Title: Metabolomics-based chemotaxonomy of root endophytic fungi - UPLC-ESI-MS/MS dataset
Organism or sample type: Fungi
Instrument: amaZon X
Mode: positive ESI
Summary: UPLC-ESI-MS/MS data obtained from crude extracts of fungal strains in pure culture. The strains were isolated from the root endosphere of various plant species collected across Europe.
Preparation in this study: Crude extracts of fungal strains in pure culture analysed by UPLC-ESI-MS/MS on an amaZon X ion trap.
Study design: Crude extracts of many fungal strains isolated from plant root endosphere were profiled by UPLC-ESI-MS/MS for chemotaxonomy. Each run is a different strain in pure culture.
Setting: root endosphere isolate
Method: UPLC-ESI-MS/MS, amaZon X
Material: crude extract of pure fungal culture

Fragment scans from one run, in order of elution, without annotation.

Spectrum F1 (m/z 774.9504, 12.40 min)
m/z|intensidad
221.046|4
255.138|2
264.972|4
267.036|3
283.053|3
299.116|16
309.006|10
327.077|3
343.079|19
344.005|3
353.028|5
397.073|5
415.046|3
441.105|3
459.143|4
493.221|3
503.169|4
537.230|4
547.213|31
548.265|6
625.341|3
669.427|7
670.473|4
713.491|8
714.470|2
756.460|3
757.513|100
758.449|42

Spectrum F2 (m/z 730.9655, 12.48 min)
m/z|intensidad
221.019|5
299.044|6
308.997|4
327.044|3
343.025|8
353.000|5
396.967|5
405.139|2
415.146|3
440.914|3
459.164|4
503.130|20
504.120|3
537.317|5
581.339|4
625.440|3
669.363|4
713.412|100
714.438|19

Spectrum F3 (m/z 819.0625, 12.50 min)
m/z|intensidad
256.991|17
421.034|10
449.087|10
461.162|7
462.921|7
504.094|8
516.928|7
591.270|19
617.350|7
625.897|9
670.365|7
705.388|9
706.468|7
713.366|7
713.685|10
714.313|18
731.461|10
735.355|10
745.395|8
772.394|13
782.323|14
785.062|13
798.432|11
800.836|9
801.143|20
801.461|100
802.281|32
816.527|22

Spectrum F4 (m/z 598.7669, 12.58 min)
m/z|intensidad
177.009|3
220.990|2
283.078|3
299.066|5
342.736|2
343.000|3
371.039|19
372.012|3
493.266|5
537.321|3
581.319|100
582.308|17

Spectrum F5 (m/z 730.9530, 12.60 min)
m/z|intensidad
220.990|7
299.006|12
309.044|11
353.062|7
428.773|7
464.303|7
473.961|8
485.152|10
503.127|30
549.306|7
563.834|16
624.555|8
626.312|9
646.429|9
647.353|14
654.428|10
668.419|14
669.479|24
683.227|10
684.277|8
688.237|10
689.489|8
710.419|14
711.419|9
712.527|9
713.270|100
713.466|43
714.521|27

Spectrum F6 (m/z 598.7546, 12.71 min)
m/z|intensidad
256.304|2
299.157|6
342.980|5
352.994|2
371.010|19
371.978|5
485.185|4
537.299|4
562.084|3
581.339|100
582.332|21

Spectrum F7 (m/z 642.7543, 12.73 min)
m/z|intensidad
211.163|4
220.921|3
266.010|3
299.199|7
300.059|7
308.804|4
326.966|5
343.104|5
396.459|4
398.848|4
415.038|29
497.209|3
500.084|4
511.025|5
520.116|3
529.224|4
537.450|5
545.522|4
561.086|4
580.308|3
581.088|3
596.693|3
605.429|3
605.941|4
624.411|7
625.370|100
626.366|31
640.258|3

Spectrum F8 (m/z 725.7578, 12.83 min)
m/z|intensidad
253.130|9
266.959|9
312.983|15
338.929|8
436.178|16
439.022|8
441.273|9
444.273|15
444.897|8
471.003|100
539.366|9
546.866|10
565.240|7
597.378|30
603.240|11
661.898|11
663.395|8
665.332|89
666.394|39
667.397|18
679.271|9
695.084|9
706.663|11
707.248|15
708.231|12
708.961|12
714.025|11
714.585|14

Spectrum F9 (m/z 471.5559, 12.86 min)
m/z|intensidad
213.083|15
259.054|32
265.026|53
337.832|15
338.039|91
340.272|78
361.270|15
400.053|81
417.022|29
434.959|25
440.178|31
451.240|12
451.869|100
452.286|20
469.133|56

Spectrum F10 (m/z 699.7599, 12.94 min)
m/z|intensidad
210.141|15
268.834|16
309.085|12
341.022|11
347.060|18
404.928|14
418.991|12
429.089|28
442.962|22
515.239|19
519.706|15
571.461|16
616.778|11
636.740|14
639.371|36
639.751|11
647.490|10
652.442|20
653.193|11
654.322|16
664.480|18
664.770|18
665.316|12
679.227|16
679.639|12
680.543|46
681.620|30
682.660|100

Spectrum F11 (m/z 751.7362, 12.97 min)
m/z|intensidad
269.079|18
350.959|18
368.911|44
423.116|22
459.053|28
463.366|19
466.209|20
479.162|18
527.040|24
549.209|20
569.151|18
573.178|19
613.494|20
616.116|21
668.087|18
668.363|19
687.241|24
691.387|100
692.363|19
704.027|19
709.307|27
711.242|18
721.397|20
728.647|35
731.447|38
733.621|22
749.591|60
749.915|19

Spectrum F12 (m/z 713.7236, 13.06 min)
m/z|intensidad
313.035|15
344.967|15
353.007|10
368.928|12
405.835|11
410.981|21
419.071|12
430.940|14
433.068|29
436.022|13
436.990|49
438.244|12
439.199|13
455.001|14
470.992|81
473.078|11
501.025|11
544.209|16
579.367|14
653.354|100
654.374|36
679.184|14
681.876|12
693.241|46
694.387|12
695.080|14
695.557|24
702.082|14
